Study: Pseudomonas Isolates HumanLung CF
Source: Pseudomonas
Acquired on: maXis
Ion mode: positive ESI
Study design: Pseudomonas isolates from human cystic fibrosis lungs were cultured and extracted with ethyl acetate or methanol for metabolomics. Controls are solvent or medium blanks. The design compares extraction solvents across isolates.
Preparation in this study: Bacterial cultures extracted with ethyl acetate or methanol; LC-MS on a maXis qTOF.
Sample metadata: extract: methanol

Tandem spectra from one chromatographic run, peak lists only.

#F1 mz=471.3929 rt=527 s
**dominant** 284.1840,187.0580,289.1830,270.9789,86.9813,243.1286,405.1936,290.9111,469.3824,469.8024,404.1290,374.1301,268.9552,289.0849,469.3059,468.1737,469.2643,265.9650

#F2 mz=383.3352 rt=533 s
**dominant** 381.2878,360.2490,295.1851,333.2532,351.3138,331.2098,129.9878,366.3696,299.1877,313.2066,335.2137,365.7468,271.8601,332.2152,367.3719

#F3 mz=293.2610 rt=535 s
**dominant** 160.1339
**intermediate** 273.2151,142.1193,274.2168,140.1111,226.9567,161.1345,102.0892
**minor** 139.9699,217.1461,128.8677,291.1577,291.1933,109.0635,245.1122,113.9202,291.2236,100.0749

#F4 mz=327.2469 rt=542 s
**dominant** 285.2777,181.1570,325.1944,249.2504,325.2899,325.2407,171.1396,283.2592,265.2519,267.2614,283.1588,107.0861,205.0895,199.1722,261.1365,304.2859,203.0489,152.0282

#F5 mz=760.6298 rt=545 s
**dominant** 184.0729
**intermediate** 758.5685,167.9780,327.2336,125.0005
**minor** 185.9903,589.5167,756.5280,507.2674,98.9871,575.4968,357.1186,442.2353,496.7029,668.1747,330.0655,750.8175,397.0334

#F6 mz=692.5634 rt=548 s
**dominant** 551.5024
**intermediate** 552.5056
**minor** 553.5063,313.2730,549.4855,282.2810,332.2923,239.2390,314.2825,381.2990,95.0832,550.4868,109.0971,240.2337,427.7423

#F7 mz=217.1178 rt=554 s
**dominant** 215.0890,131.0040,143.8591,97.9427,167.0184
**intermediate** 202.1256,182.8937,176.9718,209.2331,130.0969

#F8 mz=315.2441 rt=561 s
**dominant** 173.1365,296.2908,313.1122,174.9923,313.2021,61.0366,291.9404,226.8988,313.1615

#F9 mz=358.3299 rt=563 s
**dominant** 267.2687,259.8648,341.3033,187.1316,187.0554,137.1433,146.9587,288.9228,186.9193,315.2245,339.3433

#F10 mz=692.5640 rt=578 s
**dominant** 551.5019
**intermediate** 552.5053,553.5078,549.4854,313.2773,239.2369
**minor** 436.2795,137.1397,226.9487,689.4236,550.4931,282.2795,690.3831,99.1178,151.1585,109.1050,299.1367,454.3640

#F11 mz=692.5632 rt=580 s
**dominant** 551.5037,552.5037
**intermediate** 549.4850
**minor** 550.4941,137.1339,239.2381,553.5130,313.2697,282.2772,454.2896,620.4086,284.2884,127.1480,478.1413,690.5342,420.8634,109.1000,361.2245

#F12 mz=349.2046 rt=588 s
**dominant** 142.1247,347.1343,332.2667,211.7936,305.7627,230.2255,325.9504,329.0974,157.9177,315.2882

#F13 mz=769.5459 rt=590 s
**dominant** 430.9107,195.0015,766.5317,498.8991,767.5402,226.9519,566.8972,362.9299
**intermediate** 585.9247,578.5507,765.4786,702.9445,438.2164,430.8507,341.1968,740.0079,448.8085,589.5181

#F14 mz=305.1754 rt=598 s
**dominant** 267.1605,160.1381,301.9201,256.2660,272.9409,300.1630,143.1369,143.0631,266.7152,303.1797,303.1429

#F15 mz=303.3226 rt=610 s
**dominant** 301.1252
**intermediate** 301.1982,276.3372,232.1890,133.0868,163.1458,229.1552,301.0704,227.1957,285.1477,99.9873

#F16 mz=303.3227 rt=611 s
**dominant** 301.1274
**intermediate** 252.2909,234.0116,269.1154,221.0244,135.1305,245.0374,300.2838,221.1457,256.1992,162.9045,177.1599,138.0977

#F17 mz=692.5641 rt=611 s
**dominant** 360.3241
**intermediate** 551.5012,552.5119
**minor** 550.4869,549.4900,413.2758,690.4139,401.3495,164.9551,357.7581,157.0115,311.3019,135.0010,243.9517,221.2256,360.9828,356.2244,183.9285

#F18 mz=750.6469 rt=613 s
**dominant** 413.2654
**intermediate** 414.2677,301.1415
**minor** 415.2671,575.4951,709.3770,474.9367,194.9991,454.2902,361.3214,202.8474,205.2005,747.5730,101.8721,302.1433,305.1748,430.9122,498.8863

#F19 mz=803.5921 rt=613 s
**dominant** 413.2661
**intermediate** 414.2733,736.4847,301.1407
**minor** 198.9746,226.9486,415.2674,159.9719,414.3842,735.4827,294.9446,150.0280,175.0396,422.9412,737.4986,254.2315,336.9686,362.9269

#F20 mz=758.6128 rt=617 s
**dominant** 184.0737
**intermediate** 755.4442,301.2137,185.0767,480.2424,185.9875,755.5378,167.9848,184.9362,701.2097,589.5189,251.1260,362.9283,308.8878,735.4682,553.9847,109.9753,342.2043

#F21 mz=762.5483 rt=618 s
**dominant** 184.0730
**intermediate** 760.5823,415.2194,226.9493,198.9736,185.0724,480.2415,758.5580,327.2251,589.5156,759.4429,50.0464,107.9670,265.9670,759.5630,427.2797,458.2645,142.1651

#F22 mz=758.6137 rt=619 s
**dominant** 184.0719
**intermediate** 301.2126,226.0246,589.5213,756.4534,506.2710,226.9559
**minor** 415.2194,552.4968,164.9474,441.2356,238.2274,378.1047,504.3353,170.9887,327.2292,185.0741,676.4442

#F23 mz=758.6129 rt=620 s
**dominant** 184.0737
**intermediate** 415.2209,755.4434,480.2392,167.9819,441.2378,151.9691,226.9575,200.9561,756.5182,124.9987,756.4557,128.9940,142.9369,145.9690,198.9558,459.9020,186.0823

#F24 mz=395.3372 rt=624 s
**dominant** 393.2090
**intermediate** 393.2860,133.0821,175.0107,210.9662,197.0438,268.9716,305.6999,214.9292,334.3806,377.0567,217.2397,285.9678,390.7312,351.0608,302.9303,325.1497,349.2180

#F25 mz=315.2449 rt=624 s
**dominant** 313.2149,208.1064,257.1840,253.8161,232.7864,313.1640

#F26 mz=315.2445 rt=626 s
**dominant** 313.2052,80.9764,135.0471,313.1472,203.7921,313.3584,181.9933,190.8539,242.2483,264.0702,143.0273,202.0802,313.2352,133.0591,212.0686

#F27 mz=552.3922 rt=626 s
**dominant** 550.6215,481.2624,548.7845,546.0009,336.0343,144.0762,371.2340,448.7195,135.0003,282.9443,537.9139,209.0373,171.0640,191.1564,226.9525,465.2469,539.8538,550.5571

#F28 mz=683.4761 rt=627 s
**dominant** 226.9556,681.9346,307.1836,614.9541,198.9587,316.2107,270.9775,679.4119,247.8325,280.1934,284.8484,334.2096,510.1388,252.9230,546.1452,651.9046,388.1986,457.2393

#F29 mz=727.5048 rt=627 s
**dominant** 184.0742,657.3641,589.5397,226.9569,135.0032,685.4305,686.4332,636.8896,706.4825,357.9045,227.9578,297.9334,362.9379,379.8241,430.9206,252.8788
**intermediate** 355.2784,353.3048

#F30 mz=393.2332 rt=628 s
**dominant** 145.9836,245.1028,376.3504,103.9531,226.9514,353.6717,346.1207,327.2212,375.1510,391.3092,235.9451,387.3449,378.3950,256.9641,365.7197,363.1976

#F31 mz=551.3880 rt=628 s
**dominant** 481.2640,482.2664,156.0730,371.1731,188.0718,135.0010,120.0004,155.0606,442.2992,468.1914,516.2962,282.9547,375.9105,549.3284,226.9533,512.4517,548.3514,317.1883

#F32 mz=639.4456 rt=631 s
**dominant** 569.3049,570.3091,637.4031,227.9517,91.9797,283.2696,158.9608,228.9591,608.0707,267.0627,636.6382,226.9498,272.1491,525.2807,140.0661,265.9681,284.2677,362.9219

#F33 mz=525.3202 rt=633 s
**dominant** 522.5620,523.5993,522.6038,184.8912,522.8141,279.1552,157.0811,165.0136,254.0760
**intermediate** 320.8551,309.0693,397.2113,522.2937,265.9616,342.1930,270.2848,523.5673,157.9625

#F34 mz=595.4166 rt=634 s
**dominant** 525.2813,336.7605,593.5181,593.3768,563.3094,399.3119,267.0141,581.5546,158.9669,256.1576,591.8579,353.1964,509.2944,526.2975,573.6221,135.0170,526.8508,583.3841

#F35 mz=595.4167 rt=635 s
**dominant** 525.2911,593.3705
**intermediate** 593.5057,527.2935,564.2161,592.3811,226.9447,184.8575,240.1533,444.4056,462.9619,377.2072,453.2275,247.1125,429.2410,563.8522,158.9693,320.8693

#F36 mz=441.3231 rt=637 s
**dominant** 438.2378,439.2828,439.2335,200.1053,217.1047,363.8458,439.7707,439.1159,173.0787,438.5096
**intermediate** 306.8976,215.2092,264.8953,400.2028,227.2014,193.1283,423.3832,124.0440

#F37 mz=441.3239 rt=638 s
**dominant** 438.2414,226.9514,439.2470,439.2869,438.7578,189.1701,197.0801,293.1007,188.0771,390.1140,270.9756,401.8326,428.2280,339.3909,355.0910,309.2375,431.3090,225.1340

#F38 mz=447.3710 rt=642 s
**dominant** 381.2967,243.9409,226.9513,373.1841,127.1501
**intermediate** 335.1306,362.1137,312.0323,175.9542,385.3658,403.2831,264.9172,329.2345,411.7359,441.7426,382.2048,387.7715,250.1810

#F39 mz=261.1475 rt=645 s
**dominant** 217.1252,218.0731,160.8386,207.0971,188.0715,218.1495,241.1223,54.9713,51.9530,221.9597,259.2202,259.1133,259.1487,175.0607

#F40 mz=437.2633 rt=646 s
**dominant** 172.8929,435.2040,150.0279,429.0060,434.7614,335.0464,362.3784,141.1277,368.2765,372.1697,300.9629,373.2298,378.3865,260.2174,435.2925,105.0634,228.1980,240.1779

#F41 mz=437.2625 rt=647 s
**dominant** 290.7481,173.0735,370.1383,402.2591,357.8742,391.9234,257.1008,356.1562,435.3237,245.0682,355.2819,378.2163,413.3034,353.1176,398.4335,406.2112,141.0875,258.9705

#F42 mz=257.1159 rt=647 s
**dominant** 46.0423,255.1011,255.1412,120.9917,239.1486,128.0421,175.0684,162.9067,146.0579,200.0714,202.1141,255.2025

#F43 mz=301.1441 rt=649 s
**dominant** 79.9076,209.1208,206.9742,188.9785,219.9843,268.0554,165.8966,273.1282,267.1539,247.9609,108.0848,299.1122,255.1460,298.8819,175.0606,298.2047,241.9481,299.1559

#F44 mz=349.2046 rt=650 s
**dominant** 347.1692,347.1344,158.9743,315.3867,296.0884,265.8480,202.1480,221.8886,307.1450,329.1583,179.9323,180.8971

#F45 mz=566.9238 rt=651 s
**dominant** 226.9514,362.9250,158.9616,430.9176
**intermediate** 565.3350,294.9365,265.9638,431.9106,377.9763,135.1163,563.3560,435.9486,279.8502,522.5558,458.9506,534.3111,262.1272,267.7914

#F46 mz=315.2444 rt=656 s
**dominant** 313.2097,298.9403,216.8380,191.2444,245.0931,271.1424,105.0696,237.0432,242.8401,267.3327,172.8066,243.0882,187.1314,313.1612

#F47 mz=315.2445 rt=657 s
**dominant** 313.2104,296.3314,250.9934,97.0212,227.0722,312.2813,161.8089,227.9335,295.1612,241.2798,313.3616,269.0691,270.0621,121.0310,238.8876,245.7505,91.8917,195.1212

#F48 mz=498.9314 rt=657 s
**dominant** 226.9508
**intermediate** 362.9216,175.0130,159.9692,497.2416,294.9435
**minor** 496.3603,455.3278,482.7318,333.1479,497.3951,297.1882,184.8980,246.9684,497.3127,187.0550,287.1023,316.1714

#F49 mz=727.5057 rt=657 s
**dominant** 725.6152,226.9457,685.4285,657.3732,725.3928,586.4918,325.0703,128.0195,401.9715,307.9613,676.8878,146.0025,252.8779,689.9374,658.3711,724.5974,177.1118,187.0196

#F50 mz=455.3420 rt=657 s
**dominant** 275.1142,352.2542,177.1171,211.9003,449.3134,451.7501,273.1246,331.0957,352.1011,453.3493,419.2459,450.7696,171.0065,391.6908,350.3077,387.1443,385.2441,413.2667

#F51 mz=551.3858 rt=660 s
**dominant** 481.2647,508.5420,345.0365,513.1898,538.3707,153.1241
**intermediate** 194.1027,549.3923,243.1136,465.2561,505.2030,427.1948,122.0941,158.9644,463.3045,226.9459,261.1330,259.0378

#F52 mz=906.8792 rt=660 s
**dominant** 226.9538
**intermediate** 706.4349,903.7254,362.9299,294.9403,566.8928,903.5744,770.8538,904.5731,498.8941,228.9531,596.9167,702.8641,904.7379,239.0969,774.4309,265.9565,442.3069

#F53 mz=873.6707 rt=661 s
**dominant** 455.3114,442.2978,441.2967
**intermediate** 226.9517,456.3179,457.3137,270.9770,498.9128,430.9128,457.2801,397.2350,265.9602,545.4662,255.8200,135.0031,808.5461,493.8463
**minor** 84.0122

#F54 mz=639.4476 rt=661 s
**dominant** 569.3122,226.9520,188.0717,570.3063,636.4504,636.8899,158.9636,371.2611,199.0963
**intermediate** 243.1691,636.6238,244.1225,503.0057,534.9514,503.5904,605.6697,502.2296,617.4139

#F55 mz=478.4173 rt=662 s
**dominant** 441.2914,475.2910,149.0233,433.3260,476.2458
**intermediate** 218.7909,475.8290,141.1657,233.0689,474.9571,454.4572,476.4803,335.3638,163.9905,268.3032,440.3638,475.3899,432.4048

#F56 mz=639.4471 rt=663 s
**dominant** 569.3224,579.3168,214.8711,311.2984,501.0580,88.9895,122.0909,341.3108,283.2621,606.3754,310.2950,328.6538,413.2516,436.9430,608.5624,135.0010,261.1270,593.5878

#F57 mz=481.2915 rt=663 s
**dominant** 441.2982,442.2992
**intermediate** 363.9678,289.1834,315.1859,467.6535,349.0808,463.8150,309.1188,329.0940,459.6936,474.8837,276.9296,379.1535,393.1422,461.2819,311.2001,414.0528

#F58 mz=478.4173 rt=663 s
**dominant** 433.3358,149.0222,441.2968,58.9516,209.0405,435.3391,475.3274,151.1488,299.1885,319.7767,273.1022,195.1300
**intermediate** 476.2982,240.1506,272.2415,369.1215,293.8986,337.1553

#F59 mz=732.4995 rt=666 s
**dominant** 478.2292,413.2037,167.9788,184.0749,479.2264,299.1938,435.1845,226.9521
**intermediate** 414.2132,577.5093,728.4652,689.4196,730.3743,110.8471,164.0184,592.5474,272.1624,414.2506

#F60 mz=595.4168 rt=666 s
**dominant** 525.2902,127.0378,173.0971,387.1604,173.0788,526.2845,61.0536,331.9873,501.9618,346.7869,422.1805,554.4387,253.0654,593.2737,154.0611,184.8955,243.1317,457.3134
